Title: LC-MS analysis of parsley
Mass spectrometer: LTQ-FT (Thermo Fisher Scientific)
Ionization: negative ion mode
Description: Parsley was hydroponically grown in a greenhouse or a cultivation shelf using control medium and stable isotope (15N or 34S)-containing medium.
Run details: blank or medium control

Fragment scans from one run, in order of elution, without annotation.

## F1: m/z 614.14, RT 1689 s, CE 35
[329.14   44%, 465.99   55%, 468.17   45%, 477.55   27%, 527.86   86%, 534.03   25%, 542.73   81%, 550.16   100%, 556.76   39%, 567.83   72%, 568.86   44%, 574.72   15%, 577.92   62%, 591.44   77%, 614.08   59%]

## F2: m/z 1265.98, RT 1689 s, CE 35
[1245.89   100%]

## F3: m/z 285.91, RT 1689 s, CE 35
[115.03   3%, 214.00   2%, 239.97   100%, 241.80   3%, 247.92   6%, 250.14   2%, 258.08   4%, 259.34   3%]

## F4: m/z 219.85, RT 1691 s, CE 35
[114.93   3%, 145.07   3%, 163.07   3%, 173.87   2%, 174.94   5%, 175.77   12%, 182.14   3%, 183.99   3%, 201.74   100%, 204.83   29%, 219.98   14%]

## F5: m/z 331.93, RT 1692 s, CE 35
[236.03   8%, 239.77   4%, 252.07   4%, 285.98   100%, 288.26   3%, 303.30   3%, 313.92   21%, 316.58   3%]

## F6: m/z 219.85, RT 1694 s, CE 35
[146.16   6%, 174.05   2%, 175.42   8%, 183.82   6%, 189.87   5%, 201.64   100%, 202.33   4%, 204.88   21%, 219.95   8%]

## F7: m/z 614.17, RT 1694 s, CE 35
[454.10   10%, 468.01   25%, 483.24   8%, 510.59   6%, 532.28   8%, 541.59   34%, 546.91   12%, 567.54   19%, 568.83   54%, 570.29   8%, 574.49   32%, 582.29   100%, 586.62   7%, 591.83   6%, 596.36   94%]

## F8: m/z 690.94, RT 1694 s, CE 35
[343.31   10%, 644.96   30%, 670.63   15%, 672.90   100%]

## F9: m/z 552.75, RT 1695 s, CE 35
[411.65   43%, 435.20   10%, 456.22   38%, 463.78   16%, 472.95   13%, 491.41   11%, 493.02   17%, 502.93   11%, 506.84   11%, 508.92   22%, 514.76   60%, 516.87   13%, 525.09   10%, 533.96   21%, 534.87   17%, 543.13   24%, 544.44   38%, 545.12   10%, 552.90   100%]

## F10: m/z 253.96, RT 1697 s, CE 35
[139.20   2%, 207.06   42%, 208.01   100%, 209.72   8%, 215.96   3%, 217.85   49%, 231.56   4%, 236.08   30%]

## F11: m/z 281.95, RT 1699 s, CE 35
[235.99   100%, 237.91   3%, 246.01   5%, 263.97   7%]

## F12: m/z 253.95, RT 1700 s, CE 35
[90.92   2%, 182.59   3%, 207.11   36%, 208.07   100%, 209.74   16%, 213.87   2%, 216.03   10%, 217.94   54%, 232.48   3%, 236.04   39%, 238.92   4%, 254.11   2%]

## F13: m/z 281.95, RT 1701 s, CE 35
[235.91   100%, 238.04   3%, 245.72   5%, 263.85   4%, 265.08   2%]

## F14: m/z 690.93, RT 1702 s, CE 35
[260.06   10%, 616.71   10%, 622.61   19%, 623.86   20%, 628.47   23%, 644.77   50%, 647.86   29%, 659.71   33%, 667.39   43%, 668.46   100%]

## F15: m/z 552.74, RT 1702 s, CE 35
[425.00   13%, 454.72   14%, 506.62   67%, 509.50   100%, 529.46   48%, 531.23   76%, 534.87   27%, 543.49   20%, 552.57   12%]

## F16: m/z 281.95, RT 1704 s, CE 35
[235.97   100%, 237.90   5%, 245.94   7%, 263.89   6%]

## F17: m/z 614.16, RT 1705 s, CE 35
[480.03   21%, 547.10   15%, 550.66   12%, 553.17   14%, 567.68   100%, 570.70   34%, 596.14   55%, 601.83   45%]

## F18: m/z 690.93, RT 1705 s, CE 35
[528.86   14%, 530.66   15%, 597.76   16%, 600.94   11%, 626.77   15%, 628.89   18%, 646.98   17%, 668.17   100%, 672.17   61%]

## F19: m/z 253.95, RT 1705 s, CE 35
[196.22   3%, 207.00   62%, 207.92   100%, 209.06   3%, 210.05   10%, 215.93   10%, 217.96   85%, 220.87   3%, 221.96   5%, 226.18   9%, 235.40   4%, 236.02   39%, 237.10   3%, 239.03   4%, 254.12   2%]

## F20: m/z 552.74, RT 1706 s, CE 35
[449.08   19%, 456.46   19%, 462.07   100%, 490.57   14%, 491.83   27%, 506.14   44%, 507.24   13%, 508.41   50%, 531.20   67%, 534.84   76%]

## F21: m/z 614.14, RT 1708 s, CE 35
[397.84   49%, 510.82   38%, 523.90   22%, 538.92   29%, 561.52   100%, 568.17   85%, 569.89   20%, 590.81   73%, 595.88   22%, 605.10   97%, 605.81   23%]

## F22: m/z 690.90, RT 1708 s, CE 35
[333.04   38%, 467.91   33%, 565.67   100%, 623.06   43%, 644.39   82%, 646.31   59%, 672.29   16%, 673.13   60%]

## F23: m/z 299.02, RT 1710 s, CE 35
[253.10   100%]

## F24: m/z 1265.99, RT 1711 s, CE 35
[1006.02   18%, 1106.15   100%]

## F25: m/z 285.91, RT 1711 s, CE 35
[228.86   2%, 239.92   100%, 240.97   2%, 241.96   9%, 242.74   2%, 250.04   9%, 257.99   4%, 267.01   5%, 268.02   7%]

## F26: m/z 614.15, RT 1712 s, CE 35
[265.15   28%, 486.91   18%, 551.65   18%, 557.36   18%, 562.44   9%, 567.81   80%, 570.62   49%, 572.69   12%, 594.40   22%, 595.98   100%, 596.70   7%, 605.72   38%]

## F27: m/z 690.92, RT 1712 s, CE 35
[603.00   37%, 645.36   77%, 662.21   100%, 671.32   70%, 673.90   52%, 681.62   96%, 682.75   68%]

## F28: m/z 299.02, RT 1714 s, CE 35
[206.98   2%, 230.99   2%, 253.01   100%, 255.05   2%]

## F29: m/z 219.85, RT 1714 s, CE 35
[140.92   5%, 144.75   7%, 145.71   8%, 161.05   2%, 173.12   5%, 175.88   26%, 177.09   4%, 193.23   10%, 201.21   51%, 201.94   100%, 203.02   5%, 204.27   4%, 204.87   22%, 219.95   2%]

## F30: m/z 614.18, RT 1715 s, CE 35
[331.20   13%, 467.07   9%, 534.63   24%, 545.92   42%, 553.70   11%, 567.31   17%, 568.04   17%, 569.55   17%, 579.28   71%, 585.24   93%, 596.04   100%, 605.80   16%]

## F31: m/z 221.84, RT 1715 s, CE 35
[82.94   2%, 176.11   12%, 177.29   18%, 177.91   14%, 180.86   3%, 203.81   100%, 204.91   2%, 206.98   4%]

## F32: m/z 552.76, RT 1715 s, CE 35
[416.06   20%, 436.83   19%, 451.79   11%, 491.09   26%, 507.16   100%, 508.25   14%, 521.03   11%, 523.15   66%, 532.69   26%, 534.13   63%, 534.89   22%, 543.89   24%]

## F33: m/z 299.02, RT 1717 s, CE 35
[253.01   100%, 281.16   4%, 283.12   4%]

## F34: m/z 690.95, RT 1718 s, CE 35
[601.98   61%, 616.78   47%, 622.87   27%, 627.41   30%, 644.48   42%, 654.89   20%, 662.38   52%, 669.45   100%, 674.95   45%]

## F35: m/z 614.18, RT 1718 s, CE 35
[523.49   42%, 546.02   20%, 550.90   9%, 551.79   10%, 567.83   99%, 569.37   54%, 585.61   25%, 590.87   66%, 595.25   30%, 596.32   100%, 597.04   20%]

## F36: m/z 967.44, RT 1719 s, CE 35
[807.08   100%, 914.19   58%, 920.76   48%, 967.80   63%]

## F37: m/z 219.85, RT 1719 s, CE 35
[82.75   3%, 126.85   3%, 174.02   5%, 175.95   5%, 177.10   3%, 183.34   7%, 184.13   3%, 189.45   2%, 201.23   28%, 201.92   100%, 204.89   46%, 219.92   11%]

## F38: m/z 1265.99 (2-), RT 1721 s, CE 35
[1006.00   50%, 1106.12   100%, 1239.14   11%]

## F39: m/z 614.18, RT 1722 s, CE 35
[233.22   9%, 468.98   27%, 513.90   21%, 527.23   8%, 539.96   11%, 546.99   5%, 562.42   8%, 567.70   33%, 568.64   16%, 570.59   29%, 571.20   13%, 582.11   14%, 590.78   100%, 592.42   33%, 595.77   34%, 596.81   25%, 604.38   33%]

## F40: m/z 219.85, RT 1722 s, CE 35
[173.02   6%, 176.00   4%, 177.46   8%, 181.85   8%, 183.91   3%, 191.28   3%, 201.09   48%, 201.93   100%, 204.84   50%, 219.78   12%]

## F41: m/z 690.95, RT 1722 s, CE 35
[501.52   22%, 629.29   54%, 644.77   100%, 646.91   51%, 672.92   28%, 682.49   9%]

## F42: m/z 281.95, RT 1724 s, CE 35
[235.95   100%, 237.98   5%, 245.99   7%, 263.90   5%]

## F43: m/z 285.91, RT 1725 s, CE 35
[200.97   2%, 212.11   2%, 239.97   100%, 240.99   2%, 242.09   10%, 250.13   5%, 257.56   4%, 268.09   4%]

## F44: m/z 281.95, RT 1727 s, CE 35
[235.99   100%, 237.94   9%, 245.82   5%, 263.98   6%]

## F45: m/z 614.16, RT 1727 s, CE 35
[421.20   9%, 422.70   7%, 523.79   24%, 545.76   24%, 547.97   36%, 550.13   17%, 552.65   11%, 555.40   20%, 567.83   47%, 570.10   17%, 584.34   100%, 596.19   51%, 604.26   42%]

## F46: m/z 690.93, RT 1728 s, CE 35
[584.69   18%, 618.41   17%, 644.93   29%, 645.83   19%, 652.61   18%, 662.75   36%, 672.88   100%, 673.78   55%, 676.08   9%, 681.74   70%, 683.90   95%]

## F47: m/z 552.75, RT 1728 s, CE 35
[409.13   10%, 451.93   19%, 460.78   17%, 473.67   12%, 480.15   9%, 484.92   20%, 507.14   100%, 509.34   35%, 518.46   25%, 520.86   26%, 543.56   19%]

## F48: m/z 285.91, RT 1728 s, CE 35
[198.00   4%, 216.07   5%, 239.87   100%, 241.97   12%, 249.95   7%, 268.00   19%]

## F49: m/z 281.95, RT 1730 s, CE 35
[235.98   100%, 238.00   5%, 245.96   4%, 264.07   4%]

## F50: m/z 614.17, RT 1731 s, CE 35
[233.08   15%, 479.63   7%, 509.19   72%, 549.89   36%, 553.03   91%, 556.88   16%, 567.86   28%, 568.56   33%, 569.71   22%, 583.39   31%, 586.94   17%, 592.12   63%, 596.20   10%, 596.98   100%]

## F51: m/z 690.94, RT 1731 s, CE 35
[369.28   41%, 497.10   28%, 559.01   43%, 562.84   38%, 603.01   19%, 628.84   100%, 644.19   31%, 648.92   12%, 667.57   69%, 672.72   48%, 673.67   30%]
